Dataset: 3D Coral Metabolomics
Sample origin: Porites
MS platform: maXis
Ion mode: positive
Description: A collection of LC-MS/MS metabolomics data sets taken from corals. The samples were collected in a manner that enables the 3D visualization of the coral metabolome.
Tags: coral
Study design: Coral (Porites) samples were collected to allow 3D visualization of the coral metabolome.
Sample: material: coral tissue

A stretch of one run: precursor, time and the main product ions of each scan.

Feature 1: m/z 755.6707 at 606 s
large (over 20%): 432.695 488.657 490.655 434.688 487.692 430.698 436.686 546.615 376.740 492.652 486.663 541.659 374.733 485.694. medium (5 to 20%): 372.749 372.725 428.697 381.818 146.056 196.872 215.246 331.905 254.822 279.028 365.253 427.746 498.917 343.120.

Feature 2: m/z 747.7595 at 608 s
large (over 20%): 372.736 427.738 430.698 425.743 432.696 370.744 374.737 371.778 428.700 316.776 376.731 485.696 482.732 200.860 481.702. medium (5 to 20%): 369.783 477.785 314.784 367.788 423.743 478.741 484.741 256.821 483.705 431.738 464.156 424.782 500.018.

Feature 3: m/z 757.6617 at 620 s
large (over 20%): 488.657 434.689 432.690 548.618 546.610 490.652 486.661 436.685 374.732 376.734 378.725 259.242 276.265 357.873 430.696 256.819 254.825 436.760 312.783 196.863 314.777 164.918 487.693 539.666 558.532 613.513 221.141 258.817.

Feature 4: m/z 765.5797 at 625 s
large (over 20%): 550.612 552.607 256.820 432.693 372.739 434.685 548.615 446.674 488.656 314.781 492.650 554.612 390.709 486.661 604.588. medium (5 to 20%): 430.697 608.572 606.575 763.587 370.740 196.865 490.659 254.829 151.149 459.133 367.779 546.610 312.782.

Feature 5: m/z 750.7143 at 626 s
large (over 20%): 430.699 432.694 372.740 428.699 374.736 429.740 434.695 483.701 427.739 486.661 376.738 482.736 488.656. medium (5 to 20%): 425.746 485.698 314.778 196.864 371.780 124.090 155.083 351.660 427.818 431.728 481.700 392.429 384.881 484.727 254.821.

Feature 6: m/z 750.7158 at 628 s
large (over 20%): 432.693 430.699 374.735 372.738 427.743 256.820 434.688 486.658 425.739 376.732 429.734 428.699 483.705 485.697 254.818 124.084 488.658. medium (5 to 20%): 196.875 369.784 371.771 480.742 370.752 431.738 326.994 133.064 337.261 545.043 747.568.

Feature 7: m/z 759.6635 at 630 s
large (over 20%): 490.651 548.613 434.689 256.817 432.693 372.738 430.701 488.656 376.731 436.691 544.617 374.733 432.741 428.702 378.726 546.612 486.669 312.787 385.748. medium (5 to 20%): 602.569 370.744 254.826 339.938 383.761 490.370 186.122 438.678 503.094.

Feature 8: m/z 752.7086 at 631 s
large (over 20%): 432.693 430.699 483.698 485.692 488.656 374.732 376.732 540.703 429.733 372.739 436.682 431.734 486.656 434.689 428.697 427.741. medium (5 to 20%): 541.669 430.744 256.821 425.738 480.747 487.685 378.730 482.756 489.695 492.652 198.860 538.684.

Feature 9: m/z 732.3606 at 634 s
large (over 20%): 558.484 559.489. medium (5 to 20%): 357.866 360.832 560.491 256.822 433.332 362.820 354.277 355.868 222.984 559.087 463.337 414.280 349.237. small (up to 5%): 515.877 335.268 476.811 287.209 352.965 561.505 211.243 249.868 189.065 230.144 426.376 465.399 167.090.

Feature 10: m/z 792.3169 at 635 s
large (over 20%): 558.485. medium (5 to 20%): 559.486 258.818 198.860 370.751 196.863 560.490 256.822 254.828 185.120 218.140 140.903 574.676 197.080 337.870 164.915 254.124 194.815. small (up to 5%): 129.097 711.351 479.396 495.113 140.062 545.655 548.605 319.151 390.729 256.981.

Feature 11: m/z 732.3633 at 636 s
large (over 20%): 558.484 559.485 357.871 359.862. medium (5 to 20%): 355.870 560.489 233.018 558.576 258.814 587.548 254.824 135.006 121.099 124.003 312.777 241.212 301.916 311.823 89.074 358.897 80.948 232.072 343.937 413.842 171.117 360.832 728.567 251.139.

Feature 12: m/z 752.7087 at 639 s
large (over 20%): 432.695 430.696 488.659 490.652 374.736 256.821 486.657 434.693 485.698 487.695 372.735. medium (5 to 20%): 483.699 436.686 316.773 254.823 258.817 427.733 131.104 287.087 431.729 481.698 369.772 486.731 429.740 376.736 210.784 227.129 573.219.

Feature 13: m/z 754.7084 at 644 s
large (over 20%): 490.655 488.657 430.699 432.697 428.696 486.657 434.696 483.702 485.689 372.739 374.735 487.705 254.822. medium (5 to 20%): 256.822 376.731 316.763 378.724 431.739 544.619 258.816 196.863 492.652 370.743 429.741 436.689 412.313 419.329 393.185.

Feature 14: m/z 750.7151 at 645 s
large (over 20%): 430.697 374.736 432.697 427.745 434.692 428.700 486.661 372.739 488.658 376.734. medium (5 to 20%): 429.740 258.816 425.742 482.746 483.698 370.742 371.775 256.821 481.707 254.826 369.778 378.733 423.741 431.729 485.702 487.694 490.672 371.803.

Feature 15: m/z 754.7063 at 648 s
large (over 20%): 488.657 490.652 430.697 428.695 432.697 374.734 434.687 486.663 254.821 436.688 544.609 372.743 256.820 485.694 314.779. medium (5 to 20%): 198.864 546.619 378.726 489.707 483.705 165.114 309.065 253.839 325.292 487.695 370.754 459.043 203.188.

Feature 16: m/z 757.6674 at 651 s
large (over 20%): 544.618 488.655 546.615 490.651 548.613 543.659 432.698 545.653 428.702 487.693 541.664 436.693 547.655 486.658 485.691 483.697. medium (5 to 20%): 254.829 596.654 546.343 489.692 543.716 639.471 269.139 434.694 490.890 314.776 240.123 372.740.

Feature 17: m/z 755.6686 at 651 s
large (over 20%): 432.693 488.654 434.691 430.698 256.820 431.731 374.735 486.658 372.736 436.692 254.820 487.689 196.867 376.736. medium (5 to 20%): 258.819 327.800 544.622 378.727 485.697 492.123 233.082 438.689 140.901 490.771 432.759 484.758 429.738 395.237.

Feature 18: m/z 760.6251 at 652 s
large (over 20%): 432.692 490.652 492.655 488.656 548.612 430.696 256.821 428.703 372.740 546.616 434.690 258.813 374.732 550.607 254.826. medium (5 to 20%): 436.685 198.861 370.743 544.620 314.780 362.822 312.783 378.734 604.578 486.659 430.746 547.648 388.708.

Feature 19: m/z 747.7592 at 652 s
large (over 20%): 374.739 430.698 425.741 372.738 428.701 376.738 370.742 423.747 369.783 432.695 483.698 427.738 429.735 371.775. medium (5 to 20%): 258.816 480.745 367.777 256.827 425.804 429.806 510.553 478.745 481.709 196.862 486.656 482.741 477.786 387.761.

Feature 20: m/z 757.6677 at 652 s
large (over 20%): 490.654 488.657 432.694 546.612 428.701 254.823 548.612 434.693 374.733 430.701. medium (5 to 20%): 256.823 486.656 378.729 587.548 372.735 314.776 543.653 382.308 436.695 376.734 487.695 138.929 488.419 479.019 258.814 322.285 431.729 432.742.

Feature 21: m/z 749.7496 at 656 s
large (over 20%): 432.693 430.696 372.740 428.705 427.742 374.735 376.729 483.709 371.779 486.658 314.782 485.693 480.733 429.737 481.706 434.684. medium (5 to 20%): 370.745 369.781 488.650 427.057 538.703 254.824 196.864 400.952 235.937 178.789 534.930 577.042.

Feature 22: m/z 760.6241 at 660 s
large (over 20%): 490.653 492.654 548.611 546.615 550.599 256.821 488.655 430.695 432.696 372.734 434.689 254.827 370.739 544.619 198.859 436.695 428.701. medium (5 to 20%): 486.656 374.740 602.582 432.760 376.730 185.144 169.033 301.084 385.767 585.473 463.339.

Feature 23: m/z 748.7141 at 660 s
large (over 20%): 372.736 430.695 374.741 428.704 432.697 370.741 376.736 256.819 427.738 483.698 316.771. medium (5 to 20%): 486.662 425.744 481.708 478.748 371.778 423.741 533.737 369.778 482.740 480.739 633.568 198.858 373.773 314.777 378.725 360.176 138.912.

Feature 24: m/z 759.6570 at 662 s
large (over 20%): 490.654 488.652 492.654 546.617 548.610 434.688 428.702 550.609 254.825 260.815 430.700 432.689 374.738 372.737 256.819 312.781. medium (5 to 20%): 544.617 388.711 196.864 233.033 436.678 376.735 486.661 328.764 196.093 227.090 524.062 271.983.

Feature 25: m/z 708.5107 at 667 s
large (over 20%): 551.328 663.454 607.389 495.267 552.337 664.458 608.397 496.280. medium (5 to 20%): 492.980 552.379 439.202 607.577 560.496 609.401 317.216 349.192 291.255 438.075 494.690 523.408 538.095 353.167 375.093 607.254 319.916 480.429 553.400 583.450.

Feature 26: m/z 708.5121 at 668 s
large (over 20%): 551.331 607.391 663.453 495.267 552.336 608.394 664.452 496.269 256.823 609.389. medium (5 to 20%): 314.784 439.198 551.413 212.035 553.345 217.163 258.815 231.095 591.355 665.449 601.272 185.120 109.000 113.068 221.154 352.950 476.689 495.114.

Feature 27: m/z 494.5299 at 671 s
large (over 20%): 494.531 242.244. medium (5 to 20%): 96.921 97.062 349.170 363.280 404.703 176.070 257.255 317.173 370.939 123.077 160.871 309.104 381.860 233.030 158.157 278.911 429.027 181.090 420.241 270.279 82.951 154.161 333.195 450.241 198.864 256.271.

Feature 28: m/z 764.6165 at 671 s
large (over 20%): 550.609 432.691 548.609 430.695 488.651 606.567 372.738 101.070 254.824 390.703 374.733 428.697 314.774 256.818 546.606 645.542 604.573 492.682 370.740 608.568. medium (5 to 20%): 552.606 543.503 198.864 200.864 554.603 761.617 486.656 316.779.

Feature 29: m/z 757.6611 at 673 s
large (over 20%): 490.655 488.654 434.691 546.610 430.693 432.694 548.607 544.617 256.820 428.703 374.736. medium (5 to 20%): 376.740 312.779 486.660 755.579 372.734 318.768 314.777 196.874 254.826 436.684 483.265 205.091 316.041 490.725 545.653 428.776 260.822.

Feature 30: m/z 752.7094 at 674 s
large (over 20%): 432.693 430.699 434.691 488.655 374.734 486.654 428.700 485.698. medium (5 to 20%): 254.824 258.815 483.700 482.740 372.736 427.739 543.646 429.744 436.691 544.612 484.734 199.153 425.741 256.822 137.090 376.733 538.047 298.065 180.112 230.977.

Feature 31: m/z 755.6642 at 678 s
large (over 20%): 432.692 488.650 490.651 430.694 434.691 374.735 436.687 486.656 428.694. medium (5 to 20%): 372.736 254.821 487.689 376.731 429.744 258.815 483.700 548.609 442.686 489.693 544.630 383.756 545.643 302.812 205.081 518.985 527.018 381.105 427.739.

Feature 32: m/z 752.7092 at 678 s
large (over 20%): 432.690 430.694 488.656 486.657 428.696 374.730 376.732 434.688 254.817 485.701 372.737 427.734 429.733 256.820. medium (5 to 20%): 370.739 544.612 369.098 538.703 378.732 735.433 492.686 341.048 431.363 482.747 87.043 341.397 138.914 233.023.

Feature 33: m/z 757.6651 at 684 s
large (over 20%): 490.655 488.656 432.696 546.616 434.691 544.611 430.691 428.700 256.819 258.821 548.616 436.688 485.713 486.660. medium (5 to 20%): 254.823 357.870 372.742 374.731 489.691 541.657 383.757 321.325 343.682 376.722 316.780 492.736 196.869 254.854.

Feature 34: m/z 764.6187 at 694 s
large (over 20%): 550.610 548.610 490.652 488.656 432.693 546.612 604.573 552.604 372.736 430.696 254.823 606.570 486.661 256.818 434.690 374.734 370.742 548.665 316.771 198.859. medium (5 to 20%): 312.782 608.568 602.592 258.812 260.812 196.863 428.788 293.073.

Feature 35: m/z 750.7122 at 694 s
large (over 20%): 430.695 428.699 432.692 488.659 374.737 483.699 486.659 429.735. medium (5 to 20%): 258.820 485.696 434.686 254.824 480.742 425.741 372.743 256.821 376.730 370.739 535.738 376.765 427.740 130.962 312.784 436.679 440.032 481.703 314.778 430.015.

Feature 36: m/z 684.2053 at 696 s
large (over 20%): 359.030 429.091 355.071 300.066 221.086 239.096 360.031 167.053 430.092 341.019 225.042 299.061 356.070 149.045 431.091 361.027 285.010. medium (5 to 20%): 295.113 357.063 223.070 303.018 281.058 372.741 113.957 491.060 418.993 342.015 432.092.

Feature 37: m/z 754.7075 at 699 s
large (over 20%): 432.692 488.654 434.692 490.654 430.692 544.616 486.652 428.697 436.684. medium (5 to 20%): 254.825 487.696 485.699 370.738 546.624 256.822 427.740 196.861 429.737 312.784 483.705 374.736 542.701 376.733 733.039 185.130 607.081 258.821 279.157.

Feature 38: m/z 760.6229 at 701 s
large (over 20%): 490.650 492.651 546.617 548.607 432.693 550.609 430.700 372.739 488.655 374.735 491.372 486.651 198.865 256.818 544.615 378.726. medium (5 to 20%): 376.731 428.700 291.849 176.091 312.784 602.577 489.693 541.660 153.049 370.743 207.091 604.587.

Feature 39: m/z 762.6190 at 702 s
large (over 20%): 548.611 550.612 432.692 490.651 546.616 494.652 256.819 254.823 370.741 430.700 492.650 372.737 488.655 258.818 312.785 604.578 606.576 196.866 316.770 374.733 428.704 434.696 314.779. medium (5 to 20%): 198.864 249.155 140.903 491.361 552.606.

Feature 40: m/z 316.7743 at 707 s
large (over 20%): 256.119 140.904 315.177 292.052 198.857 190.099 120.991 296.054 58.026 82.945 87.978 191.109. medium (5 to 20%): 189.111 192.119 174.131 213.113 236.120 207.097 213.136 249.107 215.096 273.144 138.065 189.048 163.069 261.063 135.043 203.182.

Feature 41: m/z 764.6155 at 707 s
large (over 20%): 548.609 550.606 432.696 490.651 434.690 430.695 546.614 606.566 604.570 196.861 254.818 552.604 227.090 256.823 494.653. medium (5 to 20%): 370.745 428.701 488.656 253.256 388.708 420.782 314.777 602.573 486.660 80.944 544.610 608.565 258.817.

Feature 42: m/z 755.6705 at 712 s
large (over 20%): 432.693 490.653 488.657 430.699 434.695 254.825 492.655 428.701 372.739 374.732 546.618 370.745 314.778 486.659 196.861 489.691 198.865 544.616 543.656. medium (5 to 20%): 316.783 256.819 378.732 237.108 312.769 238.113 487.316 538.533 97.062.

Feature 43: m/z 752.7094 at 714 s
large (over 20%): 432.693 430.697 488.654 428.700 434.694 485.697 486.655 376.728 490.655 378.720 314.775. medium (5 to 20%): 256.815 254.823 541.654 372.738 374.738 370.752 483.698 318.767 427.731 540.693 483.785 537.734 482.732 429.735 538.771 274.872 198.863.

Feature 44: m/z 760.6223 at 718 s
large (over 20%): 546.612 548.612 550.606 256.819 432.697 428.699 430.698 254.825 488.653 544.617 314.779 372.741 374.733 370.743 147.013 436.687 312.777 434.691 376.728 486.655 552.596 198.864 602.573 604.577. medium (5 to 20%): 374.776 293.092 545.654 381.793.

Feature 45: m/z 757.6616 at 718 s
large (over 20%): 490.654 488.655 546.615 432.697 430.692 544.615 80.944 436.685. medium (5 to 20%): 486.655 370.743 545.652 372.742 434.689 548.611 543.649 428.702 701.558 487.689 376.731 94.063 550.617 133.823 602.562 198.857 254.820 291.230 258.817 544.693.

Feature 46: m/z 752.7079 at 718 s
large (over 20%): 432.691 430.695 488.655 486.655 490.653 374.733 254.825 436.682 256.818 428.697 434.693. medium (5 to 20%): 483.695 198.860 376.738 485.699 372.741 541.663 378.721 429.737 337.175 352.419 196.865 274.849 503.449 84.049 220.096 519.253 325.134.

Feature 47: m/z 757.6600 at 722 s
large (over 20%): 488.653 546.615 432.688 428.698 486.657 372.737 256.821 548.611 370.739 544.611 254.824 430.691 374.732 378.726 436.685 434.686 207.099 249.147 326.690 379.210 258.810. medium (5 to 20%): 312.782 378.243 196.860 334.108 567.249 231.139 198.883.

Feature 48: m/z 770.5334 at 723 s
large (over 20%): 256.819 430.689 254.821 608.569 374.733 372.735 198.861 546.604 606.571 434.684 124.084 490.651 548.609 552.604 432.690 258.810 370.741 428.701 610.566. medium (5 to 20%): 256.856 316.783 376.732 604.567 430.748 314.779 662.515 196.866 211.239.

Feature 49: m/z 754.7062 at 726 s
large (over 20%): 488.652 430.695 432.694 490.653 428.702 372.742 434.691 485.696. medium (5 to 20%): 256.821 486.657 376.731 487.689 427.742 546.605 543.641 429.731 254.823 370.736 483.718 198.862 260.814 544.614 450.522 480.737 114.061 281.032 398.031 436.696.

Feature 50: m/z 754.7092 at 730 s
large (over 20%): 486.661 432.695 490.651 488.654 434.693 430.698 428.700 544.611 483.694 492.654 487.696 374.731 372.739 486.736 256.819 488.790 493.327. medium (5 to 20%): 546.686 637.429 198.861 372.783 217.101 173.078 214.109 442.721 490.439 299.959 196.859.

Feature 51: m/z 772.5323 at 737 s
large (over 20%): 432.693 256.821 488.650 434.691 664.524 430.696 196.866 254.824 374.733 490.652 550.608 370.739 258.819 372.738 548.601 769.607 486.657 376.730 492.652 546.624 604.566 608.557 559.537 606.551 552.609 332.234. medium (5 to 20%): 312.788 378.735.
